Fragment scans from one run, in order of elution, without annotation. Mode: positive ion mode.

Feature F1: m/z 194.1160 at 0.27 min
105.0687; I=0.22
106.0730; I=0.09
107.0474; I=0.50
108.0505; I=0.07
133.0629; I=0.05
135.0424; I=1.00
136.0442; I=0.11
192.1358; I=0.04

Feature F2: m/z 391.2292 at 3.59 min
98.9741; I=0.05
276.4805; I=0.09
297.4804; I=0.05
389.2145; I=0.14
391.2292; I=1.00

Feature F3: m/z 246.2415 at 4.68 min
70.0633; I=0.04
88.0744; I=0.10
102.0892; I=0.04
106.0844; I=0.12
124.0840; I=0.01
184.2073; I=0.03
202.2160; I=0.04
228.2307; I=0.22
229.2375; I=0.03
246.2411; I=1.00

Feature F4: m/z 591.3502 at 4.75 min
105.0692; I=0.07
117.0660; I=0.03
233.1315; I=0.21
234.1363; I=0.04
278.1884; I=1.00
279.1923; I=0.28

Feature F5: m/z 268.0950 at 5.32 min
156.0789; I=0.02
184.1109; I=0.56
185.1147; I=0.06
212.1052; I=0.47
213.1122; I=0.05
268.0952; I=1.00

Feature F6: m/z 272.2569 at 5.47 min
86.0579; I=0.10
88.0735; I=0.04
100.0741; I=0.13
106.0866; I=0.05
254.2464; I=1.00
255.2483; I=0.15
256.2607; I=0.07
272.2580; I=0.14

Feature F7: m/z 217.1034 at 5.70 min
82.9791; I=0.04
84.9943; I=0.06
103.0064; I=0.07
184.1102; I=1.00
185.1142; I=0.09
196.1099; I=0.04
212.1052; I=0.90
213.1089; I=0.18
214.1124; I=0.04

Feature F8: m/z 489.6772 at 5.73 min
268.0954; I=0.55
305.0797; I=0.17
314.0844; I=0.32
319.0956; I=0.36
328.1001; I=0.57
333.1106; I=0.89
334.1121; I=0.10
342.1156; I=1.00
343.1182; I=0.10
489.6753; I=0.10

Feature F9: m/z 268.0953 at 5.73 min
156.0799; I=0.02
184.1103; I=0.69
185.1138; I=0.09
196.1103; I=0.03
212.1051; I=0.53
213.1080; I=0.08
268.0952; I=1.00

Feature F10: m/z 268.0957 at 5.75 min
184.1106; I=0.77
185.1138; I=0.08
196.1102; I=0.03
212.1050; I=0.62
213.1086; I=0.09
268.0956; I=1.00

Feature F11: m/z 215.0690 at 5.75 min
84.9587; I=0.18
103.0058; I=0.22
184.1131; I=0.41
212.1048; I=1.00
213.1096; I=0.22

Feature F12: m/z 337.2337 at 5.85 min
127.0383; I=0.04
337.2331; I=1.00

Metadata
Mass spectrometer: impact
Run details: method: C18 RP-UHPLC, positive mode, Bruker maXis Impact; material: standard mix; run type: standard
Study: SEED Sediment Samples Dec 2018
MassIVE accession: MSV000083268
